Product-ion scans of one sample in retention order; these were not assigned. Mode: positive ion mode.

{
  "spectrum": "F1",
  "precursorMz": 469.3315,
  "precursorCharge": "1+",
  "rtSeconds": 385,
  "mz": [95.086,147.117,161.133,109.102,469.329,121.101,133.101,107.086,135.117,179.107,81.070,203.180,205.123,119.086,192.114,123.117,191.180,64.077,175.148,189.164,193.122,149.132,173.132,219.138,201.164,159.117,105.070,233.154],
  "intensity": [100.0,96.4,84.8,83.5,81.2,80.2,75.6,67.1,64.4,63.6,55.9,55.0,54.2,53.3,52.0,49.2,46.1,45.4,42.3,39.8,35.1,34.5,34.0,33.0,32.4,31.6,31.4,30.5]
}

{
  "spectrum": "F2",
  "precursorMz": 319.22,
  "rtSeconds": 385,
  "mz": [210.990,234.006,192.979,319.222,211.993,182.996,224.969,95.086,81.070,229.001,118.042,155.000,89.060],
  "intensity": [100.0,12.5,11.0,8.5,8.2,8.0,5.9,4.8,4.0,3.9,3.7,2.2,2.1]
}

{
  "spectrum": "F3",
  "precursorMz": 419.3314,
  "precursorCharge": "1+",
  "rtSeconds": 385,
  "mz": [95.086,109.102,159.117,107.086,121.101,145.101,133.101,173.133,201.164,119.086,419.331,81.070,147.117,135.117,187.148,215.179,161.133,123.117,105.070,199.148,69.071,185.133,175.148,171.117,131.086,93.070,213.164,157.101],
  "intensity": [100.0,81.7,76.0,73.0,70.1,63.8,63.0,61.9,60.8,60.2,59.0,56.1,49.6,49.0,47.1,46.3,44.7,41.5,40.4,39.6,39.3,38.6,36.2,34.6,32.5,32.4,29.7,27.9]
}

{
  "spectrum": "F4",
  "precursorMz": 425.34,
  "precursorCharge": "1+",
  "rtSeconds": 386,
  "mz": [95.086,109.102,121.102,107.086,81.070,123.117,133.101,147.117,135.117,119.086,161.133,69.071,159.117,187.148,189.164,175.148,105.070,203.180,93.070,149.133,201.164,145.101,110.105,83.086,137.133,215.180,173.133,122.105],
  "intensity": [100.0,82.6,74.6,69.1,60.9,56.8,55.2,52.9,49.4,43.3,42.8,39.7,35.0,34.1,34.0,31.4,30.6,29.8,29.0,28.1,27.6,26.9,23.2,22.1,20.6,20.6,19.1,18.9]
}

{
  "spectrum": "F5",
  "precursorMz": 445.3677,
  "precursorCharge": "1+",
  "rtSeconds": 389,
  "mz": [95.086,81.070,109.101,135.117,69.070,107.086,121.101,83.086,175.112,147.117,133.101,159.117,445.369,123.117,145.101,93.070,161.133,157.101,57.071,149.133,119.086,427.359,97.102,189.163,163.148,409.347,55.055,67.055],
  "intensity": [100.0,92.4,88.7,51.5,48.9,45.9,41.3,40.5,40.1,35.1,32.0,31.8,29.2,28.7,28.5,27.4,26.2,26.1,23.8,21.7,21.6,21.4,21.0,20.7,20.6,19.8,18.6,18.1]
}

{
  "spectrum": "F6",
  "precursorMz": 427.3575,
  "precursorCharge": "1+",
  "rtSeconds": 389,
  "mz": [95.086,109.101,203.180,121.101,107.086,133.101,85.065,161.133,147.117,135.117,189.164,153.127,123.117,119.086,187.148,217.195,201.164,81.070,149.133,177.164,163.148,175.148,145.101,159.117,69.071,93.070,191.179,193.159],
  "intensity": [100.0,72.7,70.2,62.3,59.0,56.1,55.2,44.1,43.4,43.3,42.3,41.0,40.6,39.6,38.4,38.2,38.0,35.1,28.0,27.1,27.1,24.2,24.0,23.2,22.8,21.4,19.8,18.3]
}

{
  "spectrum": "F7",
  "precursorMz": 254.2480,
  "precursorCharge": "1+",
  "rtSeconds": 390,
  "mz": [83.086,69.071,97.102,57.071,81.071,135.117,95.086,121.102,100.076,71.086,55.055,114.092,111.117,149.133,219.211,111.081,97.065,109.102,107.086,254.248,67.055,93.070,123.117,163.149,85.102,86.061,128.107,125.097],
  "intensity": [100.0,73.9,62.8,47.0,34.8,32.0,31.8,28.7,27.8,27.8,26.0,25.3,24.4,21.2,20.4,19.6,19.5,19.5,18.9,17.3,14.1,13.8,13.0,12.9,12.7,12.1,12.0,11.7]
}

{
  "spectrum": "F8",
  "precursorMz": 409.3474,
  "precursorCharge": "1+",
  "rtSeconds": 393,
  "mz": [95.086,109.102,121.102,107.086,133.101,135.117,147.117,161.133,149.133,187.149,81.071,119.086,201.164,189.164,123.117,159.117,85.065,145.102,173.133,163.148,175.148,203.180,69.071,105.070,93.070,215.180,217.195,205.195],
  "intensity": [100.0,78.9,72.1,61.6,61.1,57.4,56.8,55.2,53.1,52.1,50.3,47.3,44.0,43.2,41.6,41.2,40.8,40.1,36.7,36.6,35.3,34.2,29.4,29.2,27.3,27.0,25.3,24.8]
}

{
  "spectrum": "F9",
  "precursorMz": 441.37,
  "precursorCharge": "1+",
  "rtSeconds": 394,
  "mz": [95.086,109.101,121.101,123.117,107.086,81.070,135.117,133.101,147.117,161.132,119.086,149.132,189.164,69.071,187.148,175.148,203.180,93.070,201.164,173.133,159.117,163.148,137.133,105.070,83.086,145.101,177.163,217.194],
  "intensity": [100.0,83.4,68.5,58.8,57.2,56.7,50.2,45.3,44.4,42.3,41.8,38.7,34.2,32.9,31.7,31.5,30.2,29.0,28.4,28.2,28.1,24.5,22.5,22.0,21.9,21.6,19.3,18.3]
}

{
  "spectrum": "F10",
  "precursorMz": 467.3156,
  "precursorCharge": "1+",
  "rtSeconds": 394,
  "mz": [203.106,217.122,95.086,109.101,107.086,121.101,81.070,135.117,365.247,123.117,467.312,133.101,147.117,93.070,89.060,69.071,175.112,161.132,175.148,119.086,83.050,203.180,185.132,159.117,189.127,189.164,183.117,145.101],
  "intensity": [100.0,77.6,65.7,52.5,44.6,42.5,40.8,35.8,31.0,29.0,27.0,27.0,26.6,26.6,26.5,25.4,22.5,21.0,20.9,20.0,18.9,18.3,18.2,17.9,17.4,16.8,16.5,16.2]
}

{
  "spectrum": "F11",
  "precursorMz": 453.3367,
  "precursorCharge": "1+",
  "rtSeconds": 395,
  "mz": [95.086,121.101,109.101,191.179,135.117,107.086,81.070,123.117,133.101,69.070,119.086,149.133,147.117,203.180,161.132,64.074,203.143,189.127,93.070,173.132,159.116,135.080,137.096,175.148,145.101,189.164,201.163,231.138],
  "intensity": [100.0,77.1,72.7,68.6,66.0,65.8,43.2,42.0,39.7,34.7,33.9,33.1,32.4,31.2,30.7,30.3,29.5,29.3,27.2,26.8,26.7,25.7,24.8,21.8,20.5,20.5,20.0,19.2]
}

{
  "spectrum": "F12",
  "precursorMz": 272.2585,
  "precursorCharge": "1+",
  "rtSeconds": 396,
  "mz": [69.071,83.086,97.102,57.071,55.055,71.086,95.086,272.259,81.070,109.101,111.117,107.086,121.101,135.117,62.061,85.102,67.055,100.076,163.148,93.070,97.065,104.071,123.117,114.092,111.081,149.133,58.066,72.045],
  "intensity": [100.0,79.5,60.5,56.6,37.8,32.0,28.6,25.1,24.0,24.0,20.8,18.8,17.7,15.5,15.4,14.6,13.3,13.2,13.1,12.2,11.7,11.6,11.4,11.0,10.7,10.4,10.0,7.9]
}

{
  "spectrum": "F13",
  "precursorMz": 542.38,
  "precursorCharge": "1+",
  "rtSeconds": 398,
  "mz": [542.376,89.060,95.086,362.186,145.102,133.086,109.102,81.070,430.957,147.117,205.855],
  "intensity": [100.0,3.8,3.1,2.6,2.6,2.5,2.4,2.1,1.8,1.8,1.8]
}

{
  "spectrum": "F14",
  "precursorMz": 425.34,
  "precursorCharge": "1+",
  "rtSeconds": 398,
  "mz": [95.086,109.102,123.117,121.102,69.071,107.086,135.117,81.071,149.133,133.101,147.117,89.060,161.133,119.086,93.070,175.148,83.086,189.164,163.148,137.133,159.117,145.101,203.180,97.102,123.081,201.164,173.133,187.148],
  "intensity": [100.0,98.7,69.1,62.3,52.0,50.6,50.5,44.4,42.9,34.4,30.7,28.8,28.6,27.3,23.6,23.1,23.0,22.5,22.3,22.2,21.4,17.4,16.8,16.2,15.9,15.3,15.1,14.9]
}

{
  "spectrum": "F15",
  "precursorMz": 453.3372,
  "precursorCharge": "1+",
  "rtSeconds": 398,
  "mz": [435.326,417.315,95.086,121.102,147.117,189.127,109.102,161.133,123.117,135.117,107.086,203.143,173.133,119.086,64.076,133.101,333.256,201.164,207.138,81.071,159.117,375.305,171.117,191.143,189.164,217.195,93.070,215.144],
  "intensity": [100.0,78.4,75.4,72.1,69.6,59.8,57.1,52.3,51.2,51.0,46.9,46.5,42.1,41.4,40.3,37.5,37.1,32.4,32.3,32.0,30.7,28.0,26.3,24.0,22.9,22.8,22.6,22.4]
}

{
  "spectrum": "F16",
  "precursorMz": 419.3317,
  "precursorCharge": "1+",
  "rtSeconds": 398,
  "mz": [419.331,121.102,95.086,135.117,123.117,109.102,107.086,133.101,159.117,119.086,147.117,145.101,173.133,161.133,81.071,187.148,199.148,201.164,185.133,321.258,171.117,175.148,69.071,93.070,333.258,215.180,137.096,213.164],
  "intensity": [100.0,80.8,65.5,57.7,54.9,54.0,52.2,52.0,50.7,47.6,42.4,39.4,35.2,34.0,32.9,30.5,30.0,29.5,28.9,28.5,27.2,26.6,25.9,25.4,25.3,24.1,23.3,23.1]
}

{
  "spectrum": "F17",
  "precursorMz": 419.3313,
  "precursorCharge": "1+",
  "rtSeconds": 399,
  "mz": [121.101,95.086,109.102,135.117,419.331,107.086,119.086,133.101,123.117,159.117,147.117,81.070,173.133,161.133,145.101,187.148,93.070,201.164,199.148,175.148,69.071,137.096,185.133,171.117,321.257,333.257,157.101,105.070],
  "intensity": [100.0,82.4,68.2,65.3,65.1,61.5,57.3,57.2,54.7,52.1,49.7,48.9,47.8,44.5,41.0,34.2,33.2,31.1,30.8,30.5,30.2,28.7,28.2,27.7,27.0,25.6,24.6,24.5]
}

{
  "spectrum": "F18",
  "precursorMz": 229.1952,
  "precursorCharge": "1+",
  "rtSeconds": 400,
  "mz": [229.195,159.117,173.133,121.102,145.101,95.086,147.117,133.101,119.086,187.148,109.102,107.086,81.070,135.117,69.071,93.070,105.070,131.086,123.117,201.165,161.133,149.133,55.055,83.086,67.055,160.121,117.070,79.055],
  "intensity": [100.0,43.8,36.1,32.9,32.4,22.4,22.1,19.8,19.6,19.0,16.8,16.3,14.0,13.0,12.3,12.3,10.9,10.3,8.9,8.4,6.1,5.6,5.5,4.8,4.7,4.5,4.2,3.8]
}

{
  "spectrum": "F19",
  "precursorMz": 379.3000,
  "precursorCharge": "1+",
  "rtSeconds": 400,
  "mz": [123.081,379.300,121.102,95.086,109.102,137.096,133.101,159.117,119.086,123.117,147.117,135.117,81.071,107.086,173.133,201.165,161.133,93.070,105.070,124.084,145.101,69.071,361.289,175.148,149.133,185.133,171.118,187.148],
  "intensity": [100.0,15.7,11.7,11.2,8.4,7.1,6.5,6.3,6.1,5.9,5.7,5.6,5.5,5.0,4.6,4.6,4.6,4.5,3.7,3.6,3.5,3.4,3.3,3.2,2.9,2.8,2.8,2.7]
}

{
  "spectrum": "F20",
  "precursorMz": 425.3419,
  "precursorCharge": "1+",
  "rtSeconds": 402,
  "mz": [95.086,109.101,121.101,107.086,81.070,135.117,123.117,133.101,147.117,161.132,149.133,69.070,119.086,189.163,175.148,159.117,93.070,173.132,187.148,163.148,201.163,83.086,137.132,203.179,145.101,215.179,105.070,407.330],
  "intensity": [100.0,87.5,65.4,58.6,50.3,47.5,44.2,40.8,39.0,37.5,33.9,33.5,32.2,28.3,26.5,25.1,24.8,23.4,21.8,21.6,20.3,20.1,19.1,19.1,18.8,16.1,16.1,15.5]
}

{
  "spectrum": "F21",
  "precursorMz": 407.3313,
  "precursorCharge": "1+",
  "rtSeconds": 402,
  "mz": [95.086,109.101,121.101,407.330,107.086,123.117,135.117,81.070,119.086,159.117,133.101,147.117,173.132,161.132,69.070,175.148,93.070,189.164,149.132,201.163,187.148,145.101,215.179,163.148,137.132,64.071,105.070,389.321],
  "intensity": [100.0,77.9,61.6,56.5,54.2,47.9,47.0,46.8,45.3,45.1,44.1,44.0,40.0,39.2,38.2,36.4,33.3,32.4,32.3,31.7,31.1,27.3,25.9,23.9,23.4,22.6,22.2,21.4]
}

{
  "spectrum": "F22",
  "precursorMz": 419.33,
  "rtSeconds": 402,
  "mz": [419.331,121.101,95.086,107.086,109.102,133.101,135.117,119.086,81.070,123.117,147.117,159.117,173.132,161.133,145.101,187.148,185.133,199.148,201.164,93.070,171.117,175.148,147.044,69.070,149.096,213.164,149.132,163.148],
  "intensity": [100.0,89.6,75.9,63.2,61.0,57.9,53.0,50.8,45.7,45.2,43.0,42.2,41.9,40.2,37.8,34.2,32.0,31.9,29.9,28.3,28.1,27.2,26.7,26.5,24.8,23.9,23.4,22.8]
}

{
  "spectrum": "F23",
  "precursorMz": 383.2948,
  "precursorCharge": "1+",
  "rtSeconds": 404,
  "mz": [179.107,119.086,133.101,193.122,107.086,95.086,121.101,147.117,109.101,81.070,161.096,135.117,203.179,167.107,161.133,149.096,123.117,105.070,93.070,181.122,180.110,175.148,149.132,383.294,175.112,217.195,159.117,191.179],
  "intensity": [100.0,51.5,43.5,34.5,26.4,23.6,19.6,18.0,15.8,13.0,12.3,12.2,11.9,10.7,10.7,8.4,8.4,7.5,7.0,6.5,6.4,6.2,6.1,5.9,5.9,5.8,5.8,5.7]
}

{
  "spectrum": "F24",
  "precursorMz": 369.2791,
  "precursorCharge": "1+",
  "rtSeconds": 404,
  "mz": [369.279,255.211,107.086,121.101,95.086,241.195,201.164,189.164,187.148,81.070,119.086,147.117,93.070,109.101,161.132,167.107,133.101,145.101,135.117,159.117,105.070,149.132,175.148,199.148,185.132,215.179,171.117,173.133],
  "intensity": [100.0,71.1,53.4,51.7,50.3,46.7,37.3,36.6,33.8,33.3,31.6,31.5,30.9,30.6,30.5,30.2,30.1,29.6,29.6,23.9,22.4,21.2,19.7,18.0,17.5,16.7,16.1,15.7]
}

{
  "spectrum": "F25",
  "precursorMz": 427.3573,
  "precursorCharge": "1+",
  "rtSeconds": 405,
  "mz": [95.086,81.070,109.102,107.086,121.101,119.086,161.132,189.164,175.148,69.071,147.117,133.101,123.117,135.117,83.086,149.133,203.179,187.148,201.164,105.070,93.070,159.117,145.101,97.102,163.148,137.133,173.132,67.055],
  "intensity": [100.0,59.3,53.7,42.0,39.6,37.0,35.2,34.4,34.1,28.6,27.8,27.5,27.1,26.3,25.8,25.5,21.0,20.9,16.9,16.7,16.3,15.8,15.0,14.0,13.6,13.0,12.9,11.2]
}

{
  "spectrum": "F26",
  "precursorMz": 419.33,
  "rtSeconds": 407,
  "mz": [137.096,121.102,419.331,95.086,109.102,107.086,159.117,123.117,267.211,119.086,135.117,81.070,133.102,145.101,173.133,333.258,147.117,185.133,93.070,69.070,161.132,171.117,323.238,187.148,201.164,197.133,335.237,199.148],
  "intensity": [100.0,40.4,33.9,30.8,28.9,24.7,24.7,20.2,20.2,20.2,20.1,19.3,18.7,17.9,17.1,16.4,16.1,16.1,14.5,14.5,14.4,14.0,13.0,13.0,12.9,12.6,12.1,11.9]
}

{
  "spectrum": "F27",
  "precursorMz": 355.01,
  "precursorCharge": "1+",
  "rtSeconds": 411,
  "mz": [355.014,339.990,340.994,266.997,311.995,308.899],
  "intensity": [100.0,36.9,3.1,1.1,0.9,0.7]
}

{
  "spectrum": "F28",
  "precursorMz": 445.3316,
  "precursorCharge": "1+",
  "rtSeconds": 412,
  "mz": [121.101,85.065,95.086,107.086,109.102,147.117,133.101,135.117,187.148,149.133,123.117,173.133,119.086,175.148,81.070,161.132,189.164,201.164,145.101,159.117,213.164,231.174,125.096,241.196,69.071,163.148,215.179,83.086],
  "intensity": [100.0,72.3,64.8,60.7,58.1,56.7,49.4,45.8,44.8,44.8,43.8,43.5,40.6,38.7,38.2,37.2,35.9,35.4,35.1,34.4,33.8,29.3,28.7,26.5,25.2,25.0,24.9,24.5]
}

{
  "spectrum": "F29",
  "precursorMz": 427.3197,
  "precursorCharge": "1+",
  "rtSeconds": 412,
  "mz": [95.086,121.101,109.101,107.086,85.065,81.070,147.117,133.101,135.117,173.133,123.117,149.133,83.086,69.070,187.148,175.148,161.133,145.101,119.086,201.164,57.071,125.096,159.117,93.070,97.102,189.164,163.148,71.086],
  "intensity": [100.0,95.2,79.5,68.4,68.3,67.6,67.6,63.2,61.4,51.2,51.0,50.8,50.2,47.2,45.0,43.7,42.0,41.4,40.7,39.5,38.4,38.1,36.5,34.3,34.1,33.7,31.0,26.6]
}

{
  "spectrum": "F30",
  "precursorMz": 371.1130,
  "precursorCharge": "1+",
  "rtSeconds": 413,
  "mz": [167.070,217.050,107.050,123.044,299.092,192.078,217.083,79.055,293.081,161.060,124.052,268.264,89.060,265.087,261.076,95.086,152.047,279.066,168.074,218.053,338.077,311.091,125.060,247.076,325.107,81.070,73.047,321.076],
  "intensity": [100.0,98.6,90.3,24.0,18.6,18.0,17.8,16.1,13.8,13.1,10.4,8.8,7.6,6.7,6.5,6.2,5.7,5.7,5.7,5.6,5.6,5.6,5.5,5.4,5.3,5.1,4.9,4.9]
}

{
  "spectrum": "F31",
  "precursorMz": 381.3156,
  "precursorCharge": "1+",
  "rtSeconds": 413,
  "mz": [109.101,95.086,107.086,175.148,121.101,161.132,163.148,189.164,81.070,133.101,149.132,201.164,135.117,147.117,159.117,123.117,187.148,119.086,381.315,173.132,93.070,145.101,363.304,193.159,215.179,229.195,105.070,219.174],
  "intensity": [100.0,85.1,84.3,80.6,74.7,73.1,72.1,65.3,64.5,57.4,57.3,57.0,55.6,54.9,48.3,46.9,45.6,41.1,40.6,38.6,35.4,34.3,33.3,31.6,31.6,31.4,29.8,27.3]
}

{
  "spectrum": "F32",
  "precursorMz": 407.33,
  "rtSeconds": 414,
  "mz": [95.086,187.148,109.102,121.101,173.133,161.133,133.101,159.117,107.086,69.071,81.070,215.179,145.101,135.117,147.117,119.086,201.163,123.117,407.326,203.179,175.148,189.164,149.133,163.148,213.164,89.060,105.070,83.086],
  "intensity": [100.0,73.6,72.7,68.8,68.6,63.6,62.2,60.8,59.2,51.3,50.2,50.0,49.3,48.0,46.6,46.6,45.6,44.3,38.6,37.5,35.8,33.6,32.4,29.3,29.1,28.7,27.9,26.4]
}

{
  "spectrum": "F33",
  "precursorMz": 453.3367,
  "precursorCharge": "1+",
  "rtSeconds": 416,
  "mz": [95.086,121.102,109.102,83.050,147.117,107.086,133.101,81.070,135.117,453.341,161.133,175.112,119.086,123.117,189.127,231.138,149.133,159.117,185.133,93.070,173.133,69.071,171.117,203.143,145.101,105.070,175.148,137.096],
  "intensity": [100.0,74.0,73.4,68.0,64.6,64.3,59.6,57.4,56.8,48.3,45.3,45.3,43.4,43.1,37.3,37.1,33.5,32.6,29.9,29.2,28.9,27.4,26.9,26.5,25.2,24.5,23.8,21.7]
}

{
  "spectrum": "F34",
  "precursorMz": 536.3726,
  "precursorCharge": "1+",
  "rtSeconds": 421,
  "mz": [495.346,496.347,63.925,63.929],
  "intensity": [100.0,24.1,23.5,3.9]
}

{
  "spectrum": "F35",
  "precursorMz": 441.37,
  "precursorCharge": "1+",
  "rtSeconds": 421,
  "mz": [81.071,95.086,121.102,109.102,107.086,133.101,135.117,147.117,175.148,119.086,161.133,159.117,201.164,93.070,149.133,123.117,105.070,187.149,293.227,189.164,173.133,145.102,185.133,163.149,199.149,203.180,69.071,149.096],
  "intensity": [100.0,88.8,87.6,80.3,71.6,67.5,57.2,51.3,47.2,46.9,45.9,45.3,44.4,44.1,39.5,39.1,34.8,32.1,29.5,28.5,27.6,27.5,26.9,26.0,25.9,25.1,24.0,20.3]
}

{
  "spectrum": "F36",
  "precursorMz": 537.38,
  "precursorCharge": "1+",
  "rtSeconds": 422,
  "mz": [495.346,496.349,497.352,95.086,147.117,81.070,57.071],
  "intensity": [100.0,75.2,11.3,3.8,2.4,2.4,2.1]
}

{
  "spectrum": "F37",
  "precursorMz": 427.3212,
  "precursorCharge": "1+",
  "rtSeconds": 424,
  "mz": [81.071,121.102,95.086,107.086,161.133,133.101,109.102,175.148,93.070,163.148,135.117,149.133,159.117,147.117,207.138,201.164,315.232,119.086,269.227,173.133,189.164,297.221,233.154,187.148,123.117,69.071,145.101,105.070],
  "intensity": [100.0,92.9,53.0,49.9,49.3,44.5,42.7,40.5,38.8,36.4,35.2,30.5,30.3,29.2,26.6,26.5,24.5,23.5,20.6,19.4,19.1,17.7,16.7,16.6,16.5,16.0,15.4,15.3]
}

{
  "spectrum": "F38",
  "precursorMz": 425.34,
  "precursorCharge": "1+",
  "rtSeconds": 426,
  "mz": [109.101,95.086,121.101,107.086,123.117,135.117,81.070,133.101,203.180,69.071,147.117,161.132,175.148,149.133,119.086,189.164,137.096,191.180,105.070,93.070,163.148,201.164,159.117,145.101,187.148,177.164,83.086,137.132],
  "intensity": [100.0,95.9,74.0,63.9,54.3,52.8,49.7,42.5,41.3,40.7,40.0,39.8,38.6,37.9,36.2,34.0,27.4,25.5,24.9,23.4,22.7,21.7,20.5,20.2,19.5,19.4,19.4,19.3]
}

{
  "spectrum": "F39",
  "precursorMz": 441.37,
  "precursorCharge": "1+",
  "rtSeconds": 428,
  "mz": [95.086,109.101,121.101,107.086,123.117,135.117,81.070,147.117,133.101,149.132,69.070,161.133,189.164,119.086,163.148,203.180,137.132,217.195,83.086,201.164,93.070,145.101,159.117,175.148,105.070,187.148,219.174,173.133],
  "intensity": [100.0,84.0,77.0,70.8,67.6,61.3,60.2,48.3,47.9,44.8,43.1,38.0,35.3,34.7,30.3,28.1,26.4,25.5,25.1,25.0,24.5,24.5,23.4,22.7,19.9,19.8,19.2,18.2]
}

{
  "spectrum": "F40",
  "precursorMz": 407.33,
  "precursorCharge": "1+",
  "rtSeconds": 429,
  "mz": [187.148,95.086,121.102,201.164,109.102,159.117,107.086,133.101,161.133,147.117,135.117,173.133,215.180,145.101,119.086,175.148,123.117,85.065,149.133,81.071,189.164,407.329,203.180,105.070,163.148,93.070,69.071,229.195],
  "intensity": [100.0,85.3,68.9,63.7,59.7,58.3,58.3,57.5,57.3,55.2,53.6,51.6,50.7,50.0,48.7,44.7,42.9,42.0,38.1,37.9,35.7,34.4,27.3,27.2,27.0,24.5,20.7,20.1]
}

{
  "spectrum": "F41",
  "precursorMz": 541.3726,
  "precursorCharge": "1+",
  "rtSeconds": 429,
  "mz": [541.372,203.053,185.043,421.330,379.316,143.032,89.060,109.102,57.071],
  "intensity": [100.0,23.1,6.6,3.8,3.0,1.9,1.4,0.6,0.6]
}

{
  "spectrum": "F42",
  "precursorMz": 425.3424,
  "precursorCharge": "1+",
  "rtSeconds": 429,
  "mz": [95.086,133.102,121.102,135.117,107.086,161.133,149.133,147.117,109.102,175.149,85.065,187.148,201.164,119.086,215.180,173.133,159.117,81.071,123.117,145.101,191.143,189.164,163.148,64.044,205.159,177.164,105.070,93.071],
  "intensity": [100.0,87.3,85.4,77.9,77.2,68.2,67.7,62.8,61.2,60.4,58.9,57.6,56.2,54.0,52.1,50.9,49.9,44.8,44.2,43.6,39.6,36.9,35.6,34.2,33.9,32.0,29.3,28.9]
}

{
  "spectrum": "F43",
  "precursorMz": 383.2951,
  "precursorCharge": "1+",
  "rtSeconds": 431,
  "mz": [179.107,119.086,133.101,193.123,107.086,95.086,121.102,147.117,109.102,203.180,161.096,135.117,81.071,167.107,161.133,123.117,93.070,149.133,149.096,383.294,217.195,175.148,159.117,105.070,189.164,181.123,180.110,191.180],
  "intensity": [100.0,51.2,39.7,37.5,27.1,23.7,21.5,17.2,16.4,13.3,13.2,12.2,11.5,11.4,8.7,8.4,7.8,7.1,6.9,6.9,6.8,6.6,6.5,6.3,6.3,6.0,5.9,5.1]
}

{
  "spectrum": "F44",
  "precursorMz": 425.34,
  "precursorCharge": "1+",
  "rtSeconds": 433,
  "mz": [95.086,135.117,107.086,121.101,109.102,133.101,161.133,147.117,81.070,69.071,123.117,119.086,175.148,149.133,203.180,189.164,93.070,187.148,173.133,83.086,201.164,159.117,163.148,215.180,145.101,105.070,137.133,177.164],
  "intensity": [100.0,77.4,76.9,70.5,67.4,61.8,60.4,57.9,57.8,55.5,50.5,46.4,42.7,42.4,39.0,38.6,34.0,33.0,32.2,31.2,30.8,30.4,29.9,25.7,24.9,24.4,23.7,20.9]
}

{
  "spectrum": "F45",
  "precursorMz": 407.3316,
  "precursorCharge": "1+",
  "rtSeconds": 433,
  "mz": [95.086,135.117,109.102,121.101,123.117,107.086,81.070,147.117,407.330,215.179,161.133,133.101,137.133,159.117,173.132,69.071,187.148,229.195,119.086,149.133,145.101,201.164,175.148,93.070,189.164,163.148,203.180,269.226],
  "intensity": [100.0,70.7,67.4,66.1,61.4,57.1,55.0,43.0,42.7,42.3,41.8,41.5,41.3,40.9,40.8,38.5,35.9,35.6,35.4,33.4,30.0,28.9,28.3,27.2,26.8,25.7,23.7,22.1]
}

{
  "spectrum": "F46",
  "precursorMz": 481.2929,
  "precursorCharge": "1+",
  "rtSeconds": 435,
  "mz": [355.224,481.292,356.228,89.060,133.086],
  "intensity": [100.0,68.1,16.6,9.6,3.0]
}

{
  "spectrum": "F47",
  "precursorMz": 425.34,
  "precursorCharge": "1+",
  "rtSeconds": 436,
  "mz": [95.086,109.101,81.070,121.101,135.117,107.086,123.117,133.101,147.117,191.179,161.132,137.132,203.179,149.132,119.086,189.164,69.070,83.086,93.070,175.148,163.148,159.117,217.195,201.163,177.164,173.132,187.148,97.101],
  "intensity": [100.0,84.3,58.3,56.0,55.6,51.7,44.8,41.1,38.8,33.9,33.1,32.5,32.1,31.9,30.8,28.6,28.5,24.8,23.5,23.4,22.6,21.3,19.0,17.9,17.5,15.9,15.4,14.3]
}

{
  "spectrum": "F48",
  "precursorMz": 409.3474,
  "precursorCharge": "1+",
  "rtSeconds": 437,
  "mz": [95.086,109.102,81.070,121.101,107.086,135.117,123.117,69.071,147.117,119.086,161.133,149.133,163.148,133.101,175.148,93.070,203.179,137.133,173.133,159.117,187.148,189.164,145.101,179.143,83.086,105.070,409.350,177.164],
  "intensity": [100.0,86.5,67.4,64.0,62.3,49.8,48.3,42.1,41.2,40.9,40.4,37.0,36.9,36.4,31.0,30.2,29.8,29.5,27.6,26.3,25.3,24.7,24.2,23.4,22.1,21.5,20.0,19.3]
}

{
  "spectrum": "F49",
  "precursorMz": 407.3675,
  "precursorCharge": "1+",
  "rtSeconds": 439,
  "mz": [95.086,109.102,121.101,107.086,81.070,135.117,69.071,147.117,123.117,161.133,119.086,133.101,189.164,83.086,159.117,93.070,173.133,149.133,203.180,201.164,175.148,187.148,147.081,145.101,163.148,137.132,105.070,215.180],
  "intensity": [100.0,71.8,63.8,57.9,56.7,41.5,41.4,39.9,38.3,38.3,38.1,38.1,33.0,27.7,27.7,27.5,26.0,24.2,23.9,23.9,23.4,22.8,22.3,21.5,21.5,21.0,19.7,19.6]
}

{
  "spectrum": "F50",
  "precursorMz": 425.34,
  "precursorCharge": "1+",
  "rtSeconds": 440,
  "mz": [95.086,109.102,121.102,133.101,135.117,147.117,161.133,107.086,81.071,119.086,149.133,123.117,189.164,203.180,69.071,175.148,173.133,93.070,163.148,159.117,187.148,83.086,105.070,201.164,137.133,145.101,215.180,177.164],
  "intensity": [100.0,84.3,78.1,74.0,65.8,65.4,63.0,61.6,53.8,48.4,43.6,42.7,39.2,32.6,31.8,31.7,26.6,26.5,25.0,24.1,24.1,22.9,22.5,22.2,21.6,19.8,16.6,15.4]
}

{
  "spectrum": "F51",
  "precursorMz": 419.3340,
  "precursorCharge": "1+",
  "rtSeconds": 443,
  "mz": [95.087,109.102,107.087,121.102,419.334,135.118,133.102,123.118,187.150,81.071,119.087,147.118,159.118,173.134,69.071,161.134,171.118,145.102,215.145,93.071,149.134,157.102,105.071,185.134,69.035,201.165,111.082,175.150],
  "intensity": [100.0,82.5,72.9,72.8,66.7,63.6,55.1,53.2,53.2,52.9,50.1,49.3,47.6,45.0,39.3,39.1,38.6,37.6,37.3,34.4,33.8,30.2,29.5,29.5,29.3,29.1,28.7,27.4]
}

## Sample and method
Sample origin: Euphorbiaceae
Mass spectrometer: Q-Exactive Plus
Preparation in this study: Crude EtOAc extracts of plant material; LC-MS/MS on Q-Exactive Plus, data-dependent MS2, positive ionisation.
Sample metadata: method: Q-Exactive Plus, ddMS2, positive mode; setting: New Caledonia; material: plant crude extract; extract: ethyl acetate
Title: New Caledonian Euphorbiaceae part2
